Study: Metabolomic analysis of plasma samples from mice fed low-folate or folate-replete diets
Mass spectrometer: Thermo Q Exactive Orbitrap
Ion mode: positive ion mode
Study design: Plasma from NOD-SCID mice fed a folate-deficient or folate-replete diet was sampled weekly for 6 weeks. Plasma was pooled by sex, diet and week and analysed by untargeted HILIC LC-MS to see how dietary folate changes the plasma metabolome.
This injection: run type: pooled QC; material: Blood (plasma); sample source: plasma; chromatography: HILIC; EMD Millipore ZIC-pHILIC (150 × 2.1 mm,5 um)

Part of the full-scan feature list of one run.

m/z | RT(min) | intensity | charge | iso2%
92.007 | 6.10 | 1.5e5 | - | -
790.619 | 6.10 | 1.4e5 | - | -
179.005 | 6.10 | 1.4e5 | - | -
117.091 | 6.12 | 1.0e6 | - | -
115.112 | 6.12 | 7.6e5 | - | -
829.418 | 6.12 | 3.9e5 | - | -
872.781 | 6.12 | 3.5e5 | 1 | -
84.284 | 6.12 | 3.5e5 | - | -
133.099 | 6.12 | 3.5e5 | - | -
621.313 | 6.12 | 3.4e5 | - | -
400.182 | 6.12 | 3.2e5 | - | -
748.271 | 6.12 | 2.8e5 | - | -
829.754 | 6.12 | 2.6e5 | - | -
814.626 | 6.12 | 2.5e5 | - | -
91.107 | 6.12 | 2.5e5 | - | -
163.133 | 6.12 | 2.1e5 | - | -
168.066 | 6.12 | 1.8e5 | - | -
171.138 | 6.12 | 1.8e5 | - | -
123.964 | 6.12 | 1.7e5 | - | -
184.073 | 6.14 | 7.2e5 | - | -
835.603 | 6.14 | 6.8e5 | - | -
156.077 | 6.14 | 4.9e5 | - | -
137.051 | 6.14 | 4.3e5 | - | -
176.066 | 6.14 | 4.2e5 | - | -
248.170 | 6.14 | 3.8e5 | - | -
537.169 | 6.14 | 3.3e5 | - | -
754.286 | 6.14 | 2.2e5 | - | -
165.088 | 6.14 | 2.0e5 | - | -
757.554 | 6.14 | 1.4e5 | - | -
381.174 | 6.14 | 1.1e5 | - | -
161.096 | 6.14 | 1.1e5 | - | -
132.095 | 6.16 | 1.0e6 | - | -
138.116 | 6.16 | 6.5e5 | - | -
332.096 | 6.16 | 5.8e5 | - | -
132.097 | 6.16 | 2.8e5 | - | -
132.061 | 6.16 | 2.4e5 | - | -
137.003 | 6.16 | 2.3e5 | - | -
321.202 | 6.16 | 2.2e5 | - | -
288.192 | 6.16 | 1.7e5 | - | -
178.072 | 6.16 | 1.3e5 | - | -
366.210 | 6.16 | 9.8e4 | - | -
836.076 | 6.18 | 6.2e5 | - | -
747.270 | 6.18 | 6.0e5 | - | -
502.158 | 6.18 | 4.0e5 | - | -
85.028 | 6.18 | 3.9e5 | - | -
132.107 | 6.18 | 3.6e5 | - | -
139.050 | 6.18 | 3.2e5 | - | -
428.204 | 6.18 | 2.8e5 | - | -
874.119 | 6.18 | 2.8e5 | - | -
772.583 | 6.18 | 2.6e5 | - | -
575.124 | 6.18 | 2.0e5 | - | -
184.108 | 6.18 | 1.7e5 | - | -
123.040 | 6.18 | 1.6e5 | - | -
208.191 | 6.18 | 1.4e5 | - | -
395.043 | 6.18 | 9.2e4 | - | -
199.181 | 6.20 | 8.2e5 | - | -
185.165 | 6.20 | 5.3e5 | - | -
618.182 | 6.20 | 2.8e5 | - | -
80.049 | 6.20 | 2.7e5 | - | -
119.035 | 6.20 | 2.2e5 | - | -
186.087 | 6.20 | 2.1e5 | - | -
313.052 | 6.20 | 1.9e5 | - | -
178.108 | 6.20 | 1.9e5 | - | -
134.118 | 6.20 | 1.9e5 | - | -
232.129 | 6.20 | 1.7e5 | - | -
74.087 | 6.20 | 1.5e5 | - | -
221.035 | 6.20 | 1.4e5 | - | -
218.139 | 6.20 | 1.3e5 | - | -
138.043 | 6.22 | 1.0e6 | - | -
136.097 | 6.22 | 3.6e5 | - | -
110.071 | 6.22 | 3.6e5 | - | -
422.184 | 6.22 | 2.1e5 | - | -
136.022 | 6.22 | 2.0e5 | - | -
272.150 | 6.22 | 1.8e5 | - | -
172.153 | 6.22 | 1.6e5 | - | -
520.340 | 6.22 | 1.3e5 | - | -
174.112 | 6.22 | 1.3e5 | - | -
175.090 | 6.22 | 1.2e5 | - | -
118.054 | 6.24 | 7.6e5 | - | -
118.078 | 6.24 | 4.3e5 | - | -
118.096 | 6.24 | 4.0e5 | - | -
134.081 | 6.24 | 3.6e5 | - | -
627.533 | 6.24 | 1.4e5 | - | -
128.071 | 6.26 | 6.9e5 | - | -
118.093 | 6.26 | 5.9e5 | - | -
159.028 | 6.26 | 4.9e5 | - | -
733.254 | 6.26 | 3.5e5 | - | -
148.061 | 6.26 | 2.6e5 | - | -
131.090 | 6.26 | 1.8e5 | - | -
154.044 | 6.26 | 1.3e5 | - | -
100.076 | 6.28 | 4.0e5 | - | -
245.150 | 6.28 | 2.4e5 | - | -
215.102 | 6.28 | 2.1e5 | - | -
84.396 | 6.28 | 1.7e5 | - | -
109.076 | 6.28 | 1.4e5 | - | -
219.097 | 6.28 | 1.4e5 | - | -
420.332 | 6.28 | 1.3e5 | - | -
734.568 | 6.30 | 2.9e5 | - | -
756.551 | 6.30 | 2.5e5 | - | -
203.103 | 6.30 | 1.7e5 | - | -
804.550 | 6.30 | 1.3e5 | - | -
291.155 | 6.32 | 3.0e5 | - | -
781.553 | 6.32 | 2.4e5 | - | -
833.586 | 6.32 | 2.0e5 | - | -
194.022 | 6.32 | 1.9e5 | - | -
213.113 | 6.32 | 1.2e5 | - | -
657.203 | 6.32 | 1.2e5 | - | -
89.618 | 6.32 | 9.9e4 | - | -
101.071 | 6.32 | 8.6e4 | - | -
836.608 | 6.34 | 3.1e5 | - | -
87.399 | 6.34 | 2.7e5 | - | -
81.045 | 6.34 | 2.1e5 | - | -
90.066 | 6.34 | 1.3e5 | - | -
143.082 | 6.34 | 1.2e5 | - | -
212.105 | 6.36 | 6.4e5 | - | -
896.112 | 6.36 | 4.0e5 | 3 | -
134.031 | 6.36 | 2.8e5 | - | -
157.072 | 6.36 | 2.3e5 | - | -
111.044 | 6.36 | 2.3e5 | - | -
265.155 | 6.36 | 1.8e5 | - | -
790.619 | 6.36 | 1.6e5 | - | -
186.074 | 6.36 | 1.6e5 | - | -
800.615 | 6.36 | 1.4e5 | - | -
146.054 | 6.36 | 1.4e5 | - | -
475.133 | 6.36 | 9.0e4 | - | -
101.060 | 6.38 | 1.0e6 | - | -
117.057 | 6.38 | 7.0e5 | - | -
188.002 | 6.38 | 5.6e5 | - | -
87.026 | 6.38 | 3.5e5 | - | -
205.019 | 6.38 | 2.8e5 | - | -
253.006 | 6.38 | 2.8e5 | - | -
155.075 | 6.38 | 2.3e5 | - | -
74.023 | 6.38 | 1.8e5 | - | -
91.040 | 6.38 | 1.6e5 | - | -
74.068 | 6.38 | 1.4e5 | - | -
211.980 | 6.38 | 1.4e5 | - | -
138.055 | 6.39 | 1.0e6 | - | -
189.068 | 6.39 | 5.8e5 | - | -
140.044 | 6.39 | 5.6e5 | - | -
188.085 | 6.39 | 3.0e5 | - | -
290.269 | 6.39 | 2.4e5 | - | -
283.140 | 6.39 | 1.9e5 | - | -
158.076 | 6.39 | 1.8e5 | - | -
396.168 | 6.39 | 1.7e5 | - | -
188.053 | 6.39 | 1.7e5 | - | -
91.054 | 6.39 | 1.6e5 | - | -
174.124 | 6.39 | 1.3e5 | - | -
87.175 | 6.39 | 1.1e5 | - | -
84.620 | 6.39 | 9.7e4 | - | -
142.065 | 6.41 | 6.9e5 | - | -
115.054 | 6.41 | 5.4e5 | - | -
186.124 | 6.41 | 4.2e5 | - | -
84.285 | 6.41 | 3.7e5 | - | -
150.063 | 6.41 | 3.1e5 | - | -
150.107 | 6.41 | 2.5e5 | - | -
126.074 | 6.41 | 2.3e5 | - | -
150.067 | 6.41 | 2.0e5 | - | -
766.228 | 6.41 | 2.0e5 | - | -
108.060 | 6.41 | 2.0e5 | - | -
745.219 | 6.41 | 1.9e5 | - | -
133.072 | 6.41 | 1.8e5 | - | -
166.053 | 6.41 | 1.7e5 | - | -
77.038 | 6.41 | 1.5e5 | - | -
115.075 | 6.41 | 1.3e5 | - | -
130.065 | 6.43 | 9.2e5 | 1 | -
206.095 | 6.43 | 6.0e5 | - | -
212.084 | 6.43 | 5.9e5 | - | -
160.076 | 6.43 | 5.2e5 | - | -
107.065 | 6.43 | 4.3e5 | - | -
771.240 | 6.43 | 1.7e5 | - | -
421.200 | 6.43 | 1.4e5 | - | -
255.005 | 6.43 | 1.3e5 | - | -
86.951 | 6.43 | 1.0e5 | - | -
267.134 | 6.45 | 9.1e5 | 1 | -
205.087 | 6.45 | 7.3e5 | - | -
821.269 | 6.45 | 4.9e5 | - | -
832.583 | 6.45 | 4.1e5 | - | -
704.577 | 6.45 | 3.0e5 | - | -
151.056 | 6.45 | 2.5e5 | - | -
431.169 | 6.45 | 2.4e5 | - | -
111.059 | 6.45 | 2.1e5 | - | -
757.397 | 6.45 | 2.0e5 | - | -
84.081 | 6.45 | 2.0e5 | - | -
283.074 | 6.45 | 1.7e5 | - | -
587.308 | 6.45 | 1.7e5 | - | -
158.081 | 6.45 | 1.4e5 | - | -
380.173 | 6.45 | 1.3e5 | - | -
217.107 | 6.45 | 1.1e5 | - | -
188.078 | 6.47 | 9.6e5 | - | -
416.185 | 6.47 | 6.3e5 | - | -
410.190 | 6.47 | 5.2e5 | - | -
205.021 | 6.47 | 2.4e5 | - | -
318.125 | 6.47 | 2.0e5 | - | -
84.508 | 6.47 | 1.9e5 | - | -
141.069 | 6.47 | 1.5e5 | - | -
188.041 | 6.47 | 1.5e5 | - | -
89.038 | 6.47 | 1.5e5 | - | -
128.082 | 6.47 | 1.1e5 | - | -
271.201 | 6.49 | 8.8e5 | 1 | -
765.226 | 6.49 | 3.9e5 | - | -
190.074 | 6.49 | 3.4e5 | - | -
176.128 | 6.49 | 3.1e5 | - | -
460.149 | 6.49 | 2.2e5 | - | -
735.571 | 6.49 | 2.1e5 | - | -
262.129 | 6.49 | 2.0e5 | - | -
265.035 | 6.49 | 1.9e5 | - | -
410.105 | 6.49 | 1.7e5 | - | -
92.008 | 6.49 | 1.5e5 | - | -
245.051 | 6.49 | 1.5e5 | - | -
147.984 | 6.49 | 1.3e5 | - | -
117.070 | 6.49 | 1.3e5 | - | -
219.196 | 6.49 | 1.1e5 | - | -
185.092 | 6.49 | 1.0e5 | - | -
205.106 | 6.51 | 4.2e5 | - | -
365.207 | 6.51 | 3.4e5 | - | -
156.079 | 6.51 | 2.5e5 | - | -
188.056 | 6.51 | 2.4e5 | - | -
416.028 | 6.51 | 1.8e5 | - | -
262.176 | 6.51 | 1.6e5 | - | -
815.631 | 6.51 | 1.3e5 | - | -
282.119 | 6.53 | 1.1e6 | 1 | -
820.265 | 6.53 | 8.8e5 | - | -
155.045 | 6.53 | 7.3e5 | - | -
212.106 | 6.53 | 6.8e5 | - | -
212.012 | 6.53 | 3.4e5 | - | -
379.203 | 6.53 | 1.6e5 | - | -
125.000 | 6.53 | 1.5e5 | - | -
773.586 | 6.53 | 1.3e5 | - | -
162.112 | 6.53 | 1.2e5 | - | -
99.055 | 6.53 | 1.2e5 | - | -
171.138 | 6.53 | 1.2e5 | - | -
203.103 | 6.53 | 9.7e4 | - | -
312.111 | 6.55 | 5.0e5 | - | -
103.955 | 6.55 | 4.4e5 | - | -
215.094 | 6.55 | 3.7e5 | - | -
212.177 | 6.55 | 3.3e5 | - | -
212.109 | 6.55 | 3.2e5 | - | -
218.175 | 6.55 | 2.5e5 | - | -
272.150 | 6.55 | 1.6e5 | - | -
208.191 | 6.55 | 1.5e5 | - | -
150.077 | 6.55 | 1.3e5 | - | -
154.086 | 6.55 | 1.3e5 | - | -
175.090 | 6.55 | 1.2e5 | - | -
140.082 | 6.55 | 1.2e5 | - | -
149.060 | 6.55 | 1.1e5 | - | -
208.108 | 6.55 | 1.1e5 | - | -
195.122 | 6.55 | 1.1e5 | - | -
434.334 | 6.55 | 9.1e4 | - | -
239.139 | 6.57 | 8.3e5 | 1 | -
212.085 | 6.57 | 8.0e5 | - | -
400.244 | 6.57 | 3.3e5 | - | -
519.116 | 6.57 | 2.9e5 | - | -
109.101 | 6.57 | 2.1e5 | - | -
226.107 | 6.57 | 1.4e5 | - | -
878.772 | 6.57 | 1.3e5 | - | -
904.590 | 6.57 | 1.1e5 | - | -
169.133 | 6.57 | 1.0e5 | - | -
497.134 | 6.59 | 4.8e5 | - | -
150.027 | 6.59 | 2.2e5 | - | -
214.144 | 6.59 | 2.1e5 | - | -
203.139 | 6.59 | 1.8e5 | - | -
393.177 | 6.59 | 1.3e5 | - | -
237.196 | 6.59 | 1.3e5 | - | -
747.271 | 6.59 | 1.2e5 | - | -
212.116 | 6.59 | 1.1e5 | - | -
371.315 | 6.59 | 9.9e4 | - | -
90.065 | 6.59 | 9.6e4 | - | -
370.355 | 6.59 | 8.1e4 | - | -
877.937 | 6.61 | 4.7e5 | - | -
155.107 | 6.61 | 3.8e5 | - | -
359.229 | 6.61 | 1.2e5 | - | -
394.189 | 6.61 | 9.5e4 | - | -
276.196 | 6.63 | 4.3e5 | - | -
194.129 | 6.63 | 3.7e5 | - | -
237.911 | 6.63 | 2.8e5 | - | -
199.064 | 6.63 | 2.5e5 | - | -
168.066 | 6.63 | 1.4e5 | - | -
157.097 | 6.63 | 1.1e5 | - | -
127.050 | 6.63 | 8.6e4 | - | -
212.014 | 6.65 | 3.3e5 | - | -
877.768 | 6.65 | 2.8e5 | - | -
171.076 | 6.65 | 2.1e5 | - | -
84.508 | 6.65 | 1.3e5 | - | -
174.113 | 6.65 | 1.2e5 | - | -
173.117 | 6.65 | 1.2e5 | - | -
192.888 | 6.65 | 1.1e5 | - | -
98.071 | 6.65 | 1.0e5 | - | -
136.062 | 6.65 | 9.3e4 | - | -
137.096 | 6.65 | 8.7e4 | - | -
204.087 | 6.67 | 5.1e5 | - | -
121.966 | 6.67 | 3.5e5 | - | -
213.123 | 6.67 | 3.0e5 | - | -
126.055 | 6.67 | 3.0e5 | - | -
752.946 | 6.67 | 1.7e5 | - | -
212.079 | 6.67 | 1.4e5 | - | -
186.113 | 6.67 | 1.1e5 | - | -
210.899 | 6.67 | 1.0e5 | - | -
212.033 | 6.67 | 1.0e5 | - | -
350.101 | 6.67 | 9.4e4 | - | -
198.112 | 6.67 | 9.1e4 | - | -
477.162 | 6.67 | 8.5e4 | - | -
366.210 | 6.67 | 7.8e4 | - | -
455.180 | 6.69 | 6.2e5 | 1 | -
196.072 | 6.69 | 6.2e5 | - | -
144.066 | 6.69 | 3.5e5 | - | -
130.061 | 6.69 | 3.5e5 | - | -
323.191 | 6.69 | 1.7e5 | - | -
768.656 | 6.69 | 1.4e5 | - | -
487.178 | 6.71 | 1.1e6 | 1 | -
211.069 | 6.71 | 6.5e5 | - | -
172.060 | 6.71 | 5.3e5 | - | -
129.066 | 6.71 | 2.2e5 | - | -
113.071 | 6.71 | 1.8e5 | - | -
245.161 | 6.71 | 1.7e5 | - | -
282.048 | 6.71 | 1.6e5 | - | -
173.137 | 6.71 | 1.1e5 | - | -
627.533 | 6.71 | 8.8e4 | - | -
266.075 | 6.73 | 7.5e5 | 1 | -
228.134 | 6.73 | 2.6e5 | - | -
878.605 | 6.73 | 2.6e5 | - | -
222.097 | 6.73 | 1.9e5 | - | -
154.044 | 6.73 | 1.4e5 | - | -
119.016 | 6.75 | 7.9e5 | - | -
194.085 | 6.75 | 7.1e5 | - | -
186.076 | 6.75 | 2.5e5 | - | -
752.804 | 6.75 | 2.3e5 | - | -
753.090 | 6.75 | 1.9e5 | - | -
212.128 | 6.75 | 1.5e5 | - | -
498.137 | 6.75 | 1.3e5 | - | -
147.077 | 6.75 | 1.2e5 | - | -
359.145 | 6.75 | 1.0e5 | - | -
212.060 | 6.75 | 9.6e4 | - | -
176.092 | 6.77 | 2.0e5 | - | -
123.964 | 6.77 | 1.9e5 | - | -
193.095 | 6.77 | 1.6e5 | - | -
182.067 | 6.77 | 1.6e5 | - | -
134.060 | 6.77 | 1.2e5 | - | -
434.039 | 6.77 | 8.9e4 | - | -
520.119 | 6.77 | 7.9e4 | - | -
150.113 | 6.79 | 9.4e5 | - | -
322.187 | 6.79 | 8.1e5 | - | -
878.104 | 6.79 | 6.1e5 | - | -
244.079 | 6.79 | 4.6e5 | - | -
229.155 | 6.79 | 3.6e5 | - | -
878.437 | 6.79 | 2.8e5 | - | -
257.149 | 6.79 | 2.7e5 | - | -
318.191 | 6.79 | 1.5e5 | - | -
224.113 | 6.79 | 1.5e5 | - | -
84.508 | 6.79 | 1.3e5 | - | -
166.107 | 6.79 | 1.3e5 | - | -
212.072 | 6.79 | 1.2e5 | - | -
236.916 | 6.79 | 1.1e5 | - | -
732.552 | 6.79 | 1.1e5 | - | -
109.076 | 6.79 | 1.0e5 | - | -
247.129 | 6.79 | 9.4e4 | - | -
113.107 | 6.81 | 4.2e5 | - | -
134.081 | 6.81 | 3.2e5 | - | -
367.150 | 6.81 | 2.8e5 | - | -
813.682 | 6.81 | 2.5e5 | - | -
315.166 | 6.81 | 2.2e5 | - | -
369.008 | 6.81 | 1.7e5 | - | -
217.068 | 6.81 | 1.6e5 | - | -
833.587 | 6.81 | 1.6e5 | - | -
231.134 | 6.81 | 1.0e5 | - | -
155.082 | 6.81 | 1.0e5 | - | -
297.160 | 6.81 | 8.0e4 | - | -
139.044 | 6.83 | 6.9e5 | - | -
139.008 | 6.83 | 4.7e5 | - | -
180.077 | 6.83 | 2.1e5 | - | -
842.735 | 6.83 | 2.1e5 | - | -
359.112 | 6.83 | 2.1e5 | - | -
324.845 | 6.83 | 2.0e5 | - | -
140.118 | 6.83 | 1.9e5 | - | -
261.121 | 6.83 | 1.5e5 | - | -
327.116 | 6.83 | 1.3e5 | - | -
730.369 | 6.83 | 1.3e5 | - | -
136.043 | 6.83 | 1.2e5 | - | -
176.114 | 6.83 | 1.2e5 | - | -
353.160 | 6.83 | 1.2e5 | - | -
384.149 | 6.83 | 1.1e5 | - | -
136.076 | 6.83 | 1.1e5 | - | -
420.332 | 6.83 | 8.4e4 | - | -
234.918 | 6.83 | 8.1e4 | - | -
166.123 | 6.83 | 7.8e4 | - | -
140.048 | 6.85 | 8.2e5 | - | -
291.031 | 6.85 | 5.5e5 | - | -
354.156 | 6.85 | 4.4e5 | - | -
241.998 | 6.85 | 3.3e5 | - | -
405.199 | 6.85 | 2.5e5 | - | -
657.203 | 6.85 | 2.3e5 | 1 | -
105.954 | 6.85 | 2.2e5 | - | -
755.220 | 6.85 | 2.1e5 | - | -
161.092 | 6.85 | 1.7e5 | - | -
332.929 | 6.85 | 1.4e5 | - | -
262.128 | 6.85 | 1.3e5 | - | -
396.916 | 6.85 | 1.2e5 | - | -
90.066 | 6.85 | 1.2e5 | - | -
87.511 | 6.85 | 1.1e5 | - | -
173.129 | 6.85 | 1.0e5 | - | -
286.076 | 6.87 | 6.1e5 | - | -
